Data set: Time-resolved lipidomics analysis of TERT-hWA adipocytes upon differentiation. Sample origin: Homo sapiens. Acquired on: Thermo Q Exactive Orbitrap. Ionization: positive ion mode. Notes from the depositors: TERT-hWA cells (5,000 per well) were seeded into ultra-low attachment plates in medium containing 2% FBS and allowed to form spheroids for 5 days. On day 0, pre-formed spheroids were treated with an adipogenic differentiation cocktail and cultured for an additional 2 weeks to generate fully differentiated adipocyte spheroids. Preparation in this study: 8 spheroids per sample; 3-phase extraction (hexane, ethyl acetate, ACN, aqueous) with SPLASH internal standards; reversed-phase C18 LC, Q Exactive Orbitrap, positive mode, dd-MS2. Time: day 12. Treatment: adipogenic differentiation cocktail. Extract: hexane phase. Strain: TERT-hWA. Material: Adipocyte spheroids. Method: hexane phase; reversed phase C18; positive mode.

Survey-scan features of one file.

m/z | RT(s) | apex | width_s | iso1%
288.1803 | 1220 | 8.3e4 | 61 | -
964.8549 | 1223 | 3.7e5 | 21 | 66
848.5672 | 1223 | 3.0e5 | 13 | -
583.3776 | 1223 | 1.3e5 | 147 | -
570.5469 | 1226 | 3.1e5 | 16 | -
913.8917 | 1226 | 2.3e5 | 16 | -
313.2738 | 1226 | 1.9e5 | 735 | -
563.3702 | 1226 | 9.4e4 | 306 | -
318.1909 | 1226 | 9.1e4 | 59 | -
388.2539 | 1226 | 8.7e4 | 69 | -
257.0993 | 1226 | 7.2e4 | 19 | -
333.2996 | 1228 | 1.5e5 | 61 | -
326.2539 | 1228 | 1.1e5 | 333 | -
313.2357 | 1228 | 7.5e4 | 51 | -
1099.6612 | 1231 | 2.0e5 | 18 | -
822.5836 | 1231 | 1.9e5 | 16 | -
824.8643 | 1231 | 1.4e5 | 16 | -
352.3058 | 1231 | 1.3e5 | 397 | -
613.1832 | 1231 | 1.1e5 | 64 | -
628.4996 | 1231 | 7.8e4 | 21 | -
885.6664 | 1234 | 4.1e5 | 21 | 63
610.5404 | 1234 | 1.8e5 | 58 | -
1021.6400 | 1234 | 1.4e5 | 16 | -
809.1723 | 1234 | 1.4e5 | 13 | -
765.6774 | 1234 | 1.3e5 | 16 | -
271.2270 | 1234 | 1.2e5 | 783 | -
441.7880 | 1234 | 8.4e4 | 104 | -
379.2517 | 1234 | 8.3e4 | 24 | -
730.5836 | 1236 | 4.3e5 | 16 | 42
1031.6734 | 1236 | 3.5e5 | 16 | 60
938.8371 | 1236 | 2.2e5 | 18 | 74
953.6551 | 1236 | 1.5e5 | 18 | -
713.5590 | 1236 | 1.3e5 | 16 | -
380.3374 | 1239 | 3.2e5 | 1055 | -
823.0163 | 1239 | 2.0e5 | 16 | -
658.5106 | 1239 | 1.1e5 | 735 | -
273.1387 | 1239 | 1.0e5 | 738 | -
409.3716 | 1239 | 1.0e5 | 80 | -
283.1902 | 1239 | 8.8e4 | 730 | -
252.1889 | 1242 | 1.3e5 | 791 | -
690.6175 | 1242 | 1.3e5 | 11 | -
400.2331 | 1242 | 6.7e4 | 18 | -
422.2902 | 1242 | 6.7e4 | 50 | -
584.5247 | 1244 | 3.2e5 | 50 | 35
894.7586 | 1244 | 2.7e5 | 32 | -
364.3423 | 1244 | 2.1e5 | 1216 | -
314.2690 | 1244 | 2.1e5 | 527 | -
614.4843 | 1244 | 1.8e5 | 1208 | -
600.4685 | 1244 | 1.5e5 | 853 | -
527.4354 | 1244 | 1.4e5 | 808 | -
772.2745 | 1244 | 8.9e4 | 714 | -
612.5544 | 1244 | 7.2e4 | 18 | -
893.7577 | 1247 | 2.6e5 | 35 | -
256.1757 | 1247 | 8.5e4 | 781 | -
798.6686 | 1247 | 7.7e4 | 13 | -
583.8796 | 1250 | 1.8e5 | 345 | -
978.8464 | 1250 | 9.8e4 | 24 | -
368.4249 | 1250 | 6.1e4 | 42 | -
883.7153 | 1252 | 3.8e5 | 16 | 58
947.7472 | 1252 | 1.8e5 | 16 | 60
811.7170 | 1252 | 9.7e4 | 13 | -
708.5117 | 1252 | 8.0e4 | 88 | -
355.2886 | 1252 | 7.5e4 | 21 | -
839.7106 | 1252 | 7.2e4 | 27 | -
293.2105 | 1252 | 5.1e4 | 24 | -
374.0629 | 1255 | 7.3e4 | 88 | -
295.2114 | 1255 | 6.2e4 | 32 | -
406.2795 | 1255 | 5.9e4 | 21 | -
841.6673 | 1258 | 2.7e5 | 27 | 63
815.7103 | 1258 | 2.6e5 | 16 | 63
780.7436 | 1258 | 1.3e5 | 16 | -
838.8363 | 1258 | 7.8e4 | 64 | -
301.9000 | 1258 | 7.4e4 | 35 | -
261.1097 | 1258 | 7.1e4 | 16 | -
366.2636 | 1258 | 6.9e4 | 40 | -
651.8668 | 1258 | 6.3e4 | 27 | -
832.7740 | 1258 | 6.1e4 | 16 | -
399.3080 | 1258 | 5.9e4 | 32 | -
851.7112 | 1260 | 4.3e5 | 32 | -
799.6791 | 1260 | 3.7e5 | 32 | 57
702.8642 | 1260 | 2.0e5 | 311 | -
940.8326 | 1260 | 1.6e5 | 29 | 61
274.8811 | 1260 | 9.1e4 | 27 | -
351.0990 | 1260 | 7.3e4 | 16 | -
559.5167 | 1260 | 6.5e4 | 21 | -
276.8781 | 1260 | 6.0e4 | 19 | -
857.6996 | 1263 | 2.8e5 | 19 | 52
429.2400 | 1263 | 1.3e5 | 27 | -
569.4326 | 1263 | 1.2e5 | 19 | -
957.7882 | 1263 | 9.3e4 | 29 | 78
626.8450 | 1263 | 9.0e4 | 345 | -
641.8370 | 1263 | 7.7e4 | 11 | -
553.4594 | 1263 | 7.7e4 | 19 | -
422.3260 | 1263 | 6.6e4 | 27 | -
587.5482 | 1263 | 5.8e4 | 13 | -
902.8896 | 1266 | 2.1e5 | 19 | 50
358.2012 | 1266 | 1.9e5 | 274 | 34
441.2975 | 1266 | 1.1e5 | 37 | -
560.4234 | 1266 | 1.1e5 | 482 | -
255.0584 | 1266 | 1.0e5 | 32 | -
